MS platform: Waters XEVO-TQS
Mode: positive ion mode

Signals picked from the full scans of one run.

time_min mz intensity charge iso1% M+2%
0.32 325.921 1.1e7 - - -
0.32 511.241 8.1e6 - - -
0.32 598.999 8.0e6 - - -
0.37 460.480 1.0e7 - - -
0.53 554.960 9.6e6 - - -
0.53 628.187 8.5e6 - - -
0.58 798.255 1.0e7 - - -
0.58 562.065 9.2e6 - - -
0.58 622.746 8.8e6 - - -
0.58 797.871 7.9e6 - - -
0.63 642.973 7.3e6 - - -
0.69 583.957 9.1e6 - - -
0.69 430.393 8.2e6 - - -
0.84 798.447 8.4e6 - - -
0.84 642.845 7.9e6 - - -
0.90 628.507 9.2e6 - - -
0.90 430.329 8.6e6 - - -
0.95 570.579 8.8e6 - - -
1.00 562.642 9.3e6 - - -
1.00 628.763 9.0e6 - - -
1.00 539.918 9.0e6 - - -
1.00 798.575 8.6e6 - - -
1.00 488.389 7.9e6 - - -
1.00 686.947 7.8e6 - - -
1.05 518.090 1.1e7 - - -
1.05 528.012 8.3e6 - - -
1.05 554.896 8.3e6 - - -
1.16 628.635 1.1e7 - - -
1.16 555.088 8.8e6 - - -
1.16 643.037 8.3e6 - - -
1.16 540.878 8.2e6 - - -
1.16 628.827 7.6e6 - - -
1.21 496.198 1.0e7 - - -
1.21 555.216 8.6e6 - - -
1.27 539.790 9.4e6 - - -
1.27 606.168 9.3e6 - - -
1.27 239.754 8.2e6 - - -
1.32 570.451 1.1e7 - - -
1.32 359.594 1.0e7 - - -
1.37 518.474 1.0e7 - - -
1.37 539.854 8.5e6 - - -
1.42 540.558 1.1e7 - - -
1.42 474.050 8.2e6 - - -
1.48 555.024 9.5e6 - - -
1.48 510.985 8.8e6 - - -
1.48 496.454 8.8e6 - - -
1.48 473.986 8.1e6 - - -
1.53 599.063 8.7e6 - - -
1.53 666.656 8.7e6 - - -
1.53 496.518 8.6e6 - - -
1.53 408.437 7.9e6 - - -
1.58 570.515 1.1e7 - - -
1.58 539.918 9.6e6 - - -
1.58 598.935 8.7e6 - - -
1.58 473.922 7.7e6 - - -
1.63 430.201 9.8e6 - - -
1.63 474.562 8.8e6 - - -
1.63 325.921 8.7e6 - - -
1.63 518.538 8.7e6 - - -
1.63 797.807 8.3e6 - - -
1.69 628.699 9.5e6 - - -
1.69 518.602 9.3e6 - - -
1.79 460.223 1.0e7 - - -
1.79 496.134 9.2e6 - - -
1.79 528.268 9.1e6 - - -
1.79 554.960 8.7e6 - - -
1.85 606.168 9.1e6 - - -
1.85 606.104 9.0e6 - - -
1.90 628.187 9.9e6 - - -
1.90 599.127 8.9e6 - - -
1.95 540.686 8.6e6 - - -
1.95 797.871 8.4e6 - - -
2.00 474.562 8.7e6 - - -
2.00 562.001 8.5e6 - - -
2.00 753.706 7.4e6 - - -
2.06 487.941 9.0e6 - - -
2.06 711.270 8.8e6 - - -
2.11 539.790 7.9e6 - - -
2.16 606.424 9.8e6 - - -
2.16 628.315 9.8e6 - - -
2.16 577.620 9.1e6 - - -
2.16 510.921 7.8e6 - - -
2.21 518.154 1.1e7 - - -
2.21 628.443 9.6e6 - - -
2.21 518.026 9.4e6 - - -
2.21 570.259 8.2e6 - - -
2.21 488.005 8.2e6 - - -
2.27 798.639 8.6e6 - - -
2.27 570.323 8.2e6 - - -
2.27 554.896 8.0e6 - - -
2.32 628.571 9.1e6 - - -
2.37 584.981 9.1e6 - - -
2.37 528.140 9.1e6 - - -
2.37 628.187 8.9e6 - - -
2.43 628.251 1.1e7 - - -
2.43 562.065 9.9e6 - - -
2.43 539.790 8.3e6 - - -
2.43 540.750 8.0e6 - - -
2.48 460.543 9.6e6 - - -
2.48 528.204 9.4e6 - - -
2.48 474.050 9.1e6 - - -
2.48 540.046 8.5e6 - - -
2.48 534.669 8.4e6 - - -
2.48 518.538 8.1e6 - - -
2.48 752.298 8.0e6 - - -
2.48 488.069 7.7e6 - - -
2.48 650.398 7.4e6 - - -
2.53 754.538 8.8e6 - - -
2.58 562.129 8.7e6 - - -
2.58 583.829 8.6e6 - - -
2.58 325.921 8.3e6 - - -
2.64 578.708 7.9e6 - - -
2.64 598.999 7.7e6 - - -
2.69 326.626 9.3e6 - - -
2.69 643.037 7.5e6 - - -
2.74 628.635 7.8e6 - - -
2.79 460.480 9.0e6 - - -
2.79 496.390 7.6e6 - - -
2.79 334.820 7.3e6 - - -
2.90 754.602 8.1e6 - - -
2.90 555.024 8.1e6 - - -
2.90 577.620 7.5e6 - - -
2.95 606.616 8.7e6 - - -
2.95 359.594 8.4e6 - - -
3.01 140.265 1.0e7 - - -
3.01 562.065 9.7e6 - - -
3.01 510.985 7.5e6 - - -
3.06 139.689 1.0e7 - - -
3.06 539.918 7.9e6 - - -
3.11 518.218 9.8e6 - - -
3.11 628.571 9.2e6 - - -
3.11 117.793 7.6e6 - - -
3.16 528.588 9.6e6 - - -
3.16 528.652 8.7e6 - - -
3.16 180.983 8.3e6 - - -
3.16 628.763 7.8e6 - - -
3.22 496.454 9.0e6 - - -
3.22 240.586 6.9e6 - - -
3.27 628.123 7.7e6 - - -
3.27 622.746 6.8e6 - - -
3.32 181.111 8.6e6 - - -
3.32 540.686 7.9e6 - - -
3.37 118.369 1.0e7 - - -
3.37 496.198 8.7e6 - - -
3.37 181.047 8.1e6 - - -
3.43 140.137 1.2e7 - - -
3.43 562.065 8.7e6 - - -
3.43 180.919 7.9e6 - - -
3.43 562.578 7.2e6 - - -
3.48 139.753 1.2e7 - - -
3.48 334.820 8.2e6 - - -
3.48 325.985 7.9e6 - - -
3.53 496.390 8.5e6 - - -
3.53 518.474 8.5e6 - - -
3.53 606.232 8.3e6 - - -
3.53 487.941 7.3e6 - - -
3.53 753.706 7.3e6 - - -
3.59 496.326 8.9e6 - - -
3.59 460.159 7.9e6 - - -
3.64 496.262 9.1e6 - - -
3.64 539.854 8.4e6 - - -
3.64 606.552 8.4e6 - - -
3.69 445.693 8.3e6 - - -
3.69 798.703 6.8e6 - - -
3.69 520.138 6.7e6 - - -
3.74 711.334 9.0e6 - - -
3.74 628.699 8.1e6 - - -
3.80 516.682 7.6e6 - - -
3.80 117.729 7.4e6 - - -
3.85 518.090 8.5e6 - - -
3.85 460.543 7.6e6 - - -
3.90 528.396 8.6e6 - - -
3.90 606.360 8.4e6 - - -
3.90 326.561 8.0e6 - - -
3.90 606.104 7.8e6 - - -
3.90 518.538 7.6e6 - - -
3.90 325.921 7.3e6 - - -
3.95 583.957 8.8e6 - - -
3.95 518.154 8.5e6 - - -
3.95 359.594 7.7e6 - - -
3.95 584.981 7.4e6 - - -
3.95 539.918 7.0e6 - - -
4.01 496.134 6.8e6 - - -
4.11 528.524 8.0e6 - - -
4.11 387.888 7.3e6 - - -
4.11 460.352 6.9e6 - - -
4.22 606.360 8.4e6 - - -
4.22 578.772 7.3e6 - - -
4.27 628.379 8.3e6 - - -
4.32 540.046 9.8e6 - - -
4.32 578.900 7.6e6 - - -
4.32 460.031 7.2e6 - - -
4.38 709.477 7.7e6 - - -
4.38 584.789 7.6e6 - - -
4.38 628.635 7.0e6 - - -
4.43 539.790 8.1e6 - - -
4.43 562.642 7.1e6 - - -
4.48 562.129 8.0e6 - - -
4.53 561.873 7.2e6 - - -
4.59 459.967 6.6e6 - - -
4.59 666.848 6.1e6 - - -
4.64 562.065 8.0e6 - - -
4.64 518.602 6.8e6 - - -
4.64 628.763 6.3e6 - - -
4.69 140.137 7.5e6 - - -
4.69 623.002 7.4e6 - - -
4.75 540.686 1.0e7 - - -
4.75 628.507 9.3e6 - - -
4.75 564.242 8.5e6 - - -
4.75 584.853 6.7e6 - - -
4.80 562.578 8.8e6 - - -
4.80 564.114 8.3e6 - - -
4.80 401.715 6.7e6 - - -
4.85 564.370 6.5e6 - - -
4.90 606.552 6.9e6 - - -
4.96 666.656 1.1e7 - - -
4.96 496.134 7.9e6 - - -
4.96 608.408 7.6e6 - - -
4.96 584.725 7.5e6 - - -
5.01 622.938 7.4e6 - - -
5.01 711.398 7.0e6 - - -
5.06 608.088 8.7e6 - - -
5.06 628.123 8.5e6 - - -
5.06 622.875 6.9e6 - - -
5.06 563.986 6.5e6 - - -
5.06 623.387 6.4e6 - - -
5.11 606.104 8.4e6 - - -
5.17 666.784 8.5e6 - - -
5.17 540.622 7.5e6 - - -
5.17 623.002 7.1e6 - - -
5.17 667.296 7.0e6 - - -
5.22 666.912 7.7e6 - - -
5.27 711.270 8.3e6 - - -
5.27 607.896 7.4e6 - - -
5.27 474.050 7.3e6 - - -
5.27 474.114 7.1e6 - - -
5.33 584.021 8.4e6 - - -
5.33 578.964 7.4e6 - - -
5.33 388.592 7.1e6 - - -
5.33 334.820 6.1e6 - - -
5.38 608.280 8.3e6 - - -
5.38 583.893 7.9e6 - - -
5.43 579.092 8.2e6 - - -
5.43 752.426 7.6e6 - - -
5.43 564.306 7.5e6 - - -
5.43 474.498 7.2e6 - - -
5.43 516.682 6.2e6 - - -
5.54 622.810 8.3e6 - - -
5.54 579.220 7.4e6 - - -
5.64 606.488 9.2e6 - - -
5.64 516.362 8.7e6 - - -
5.64 607.832 7.3e6 - - -
5.64 623.194 6.9e6 - - -
5.64 608.344 6.7e6 - - -
5.70 622.746 9.0e6 - - -
5.70 326.049 7.6e6 - - -
5.75 753.642 7.9e6 - - -
5.75 534.797 6.8e6 - - -
5.75 666.976 6.6e6 - - -
5.75 563.858 6.5e6 - - -
5.80 562.065 7.1e6 - - -
5.80 798.831 6.5e6 - - -
5.85 622.875 9.9e6 - - -
5.85 584.149 8.9e6 - - -
5.85 496.390 8.8e6 - - -
5.85 539.982 7.4e6 - - -
5.91 564.242 7.2e6 - - -
5.96 798.703 9.2e6 - - -
5.96 562.578 8.9e6 - - -
5.96 584.661 8.0e6 - - -
5.96 797.679 7.7e6 - - -
5.96 561.937 7.6e6 - - -
5.96 564.050 6.5e6 - - -
6.01 666.848 7.9e6 - - -
6.01 652.190 7.5e6 - - -
6.01 326.498 7.1e6 - - -
6.01 496.518 6.5e6 - - -
6.06 518.410 8.3e6 - - -
6.06 326.433 7.6e6 - - -
6.06 750.314 7.6e6 - - -
6.06 608.280 6.9e6 - - -
6.06 667.168 6.8e6 - - -
6.06 578.900 6.6e6 - - -
6.12 711.334 8.9e6 - - -
6.12 564.114 7.5e6 - - -
6.17 474.242 9.1e6 - - -
6.17 623.002 7.9e6 - - -
6.17 474.178 7.5e6 - - -
6.17 563.986 6.9e6 - - -
6.17 579.284 6.6e6 - - -
6.22 583.893 8.5e6 - - -
6.22 518.026 7.1e6 - - -
6.28 797.935 1.1e7 - - -
6.28 798.767 9.0e6 - - -
6.28 535.245 7.2e6 - - -
6.33 490.693 7.8e6 - - -
6.33 652.318 6.9e6 - - -
6.33 606.104 6.9e6 - - -
6.38 540.558 8.3e6 - - -
6.38 608.408 7.5e6 - - -
6.38 540.686 7.2e6 - - -
6.43 446.525 9.5e6 - - -
6.43 388.144 8.4e6 - - -
6.49 577.620 1.0e7 - - -
6.49 388.016 7.8e6 - - -
6.49 608.024 7.7e6 - - -
6.49 667.104 6.7e6 - - -
6.54 303.644 1.1e7 - - -
6.54 496.262 9.8e6 - - -
6.59 623.194 8.3e6 - - -
6.59 622.938 8.1e6 - - -
6.59 326.241 7.6e6 - - -
6.59 666.976 7.4e6 - - -
6.59 534.989 6.9e6 - - -
6.59 535.373 6.4e6 - - -
6.64 474.370 7.8e6 - - -
6.64 516.042 7.2e6 - - -
6.64 534.861 7.1e6 - - -
6.64 579.412 6.8e6 - - -
6.64 535.181 6.5e6 - - -
6.64 799.215 6.4e6 - - -
6.70 534.797 8.4e6 - - -
6.70 606.168 8.2e6 - - -
6.70 518.474 7.6e6 - - -
6.70 711.462 6.4e6 - - -
6.75 623.067 8.5e6 - - -
6.75 540.494 8.4e6 - - -
6.75 535.245 8.1e6 - - -
6.75 608.280 7.8e6 - - -
6.80 607.960 8.0e6 - - -
6.80 358.249 6.8e6 - - -
6.86 562.513 8.8e6 - - -
6.86 628.507 8.5e6 - - -
6.86 621.594 8.1e6 - - -
6.86 474.498 7.7e6 - - -
6.86 622.810 7.6e6 - - -
6.86 562.001 7.4e6 - - -
6.86 754.795 6.9e6 - - -
6.91 622.682 1.1e7 - - -
6.91 711.334 6.8e6 - - -
6.91 652.190 6.7e6 - - -
6.96 608.344 8.4e6 - - -
6.96 562.129 8.4e6 - - -
6.96 606.104 7.9e6 - - -
6.96 564.050 7.0e6 - - -
6.96 799.087 6.4e6 - - -
7.01 445.629 6.8e6 - - -
7.07 798.191 1.3e7 - - -
7.07 628.379 8.0e6 - - -
7.07 489.605 7.3e6 - - -
7.07 563.730 6.4e6 - - -
7.12 797.679 7.9e6 - - -
7.12 564.178 7.8e6 - - -
7.12 579.028 7.1e6 - - -
7.12 534.925 7.0e6 - - -
7.17 578.772 9.5e6 - - -
7.17 239.818 5.9e6 - - -
7.22 118.177 2.4e7 - - -
7.22 117.857 2.1e7 - - -
7.22 118.305 2.1e7 - - -
7.22 118.369 1.6e7 - - -
7.22 118.433 8.5e6 - - -
7.22 752.426 8.4e6 - - -
7.22 584.021 8.1e6 - - -
7.22 652.318 7.6e6 - - -
7.22 623.131 7.5e6 - - -
7.22 446.589 6.5e6 - - -
7.28 118.049 2.7e7 - - -
7.28 118.241 2.4e7 - - -
7.28 798.255 1.3e7 - - -
7.28 798.767 7.9e6 - - -
7.28 564.306 7.8e6 - - -
7.33 118.113 2.6e7 - - -
7.33 117.985 2.3e7 - - -
7.33 117.793 1.8e7 - - -
7.33 798.127 1.2e7 - - -
7.33 753.706 1.1e7 - - -
7.33 117.665 1.0e7 - - -
7.33 754.730 8.4e6 - - -
7.33 518.282 7.9e6 - - -
7.33 474.370 7.2e6 - - -
7.38 579.284 8.2e6 - - -
7.38 563.858 7.1e6 - - -
7.43 518.346 1.0e7 - - -
7.43 752.362 8.9e6 - - -
7.43 667.232 7.9e6 - - -
7.43 520.010 6.7e6 - - -
7.49 753.770 1.2e7 - - -
7.49 750.314 9.3e6 - - -
7.49 651.870 8.2e6 - - -
7.49 540.046 8.1e6 - - -
7.49 651.934 7.2e6 - - -
7.49 579.412 6.8e6 - - -
7.54 117.921 2.2e7 - - -
7.54 665.632 9.9e6 - - -
7.54 490.629 9.3e6 - - -
7.59 518.410 8.5e6 - - -
7.59 564.114 8.1e6 - - -
7.59 579.348 7.5e6 - - -
7.59 584.597 7.2e6 - - -
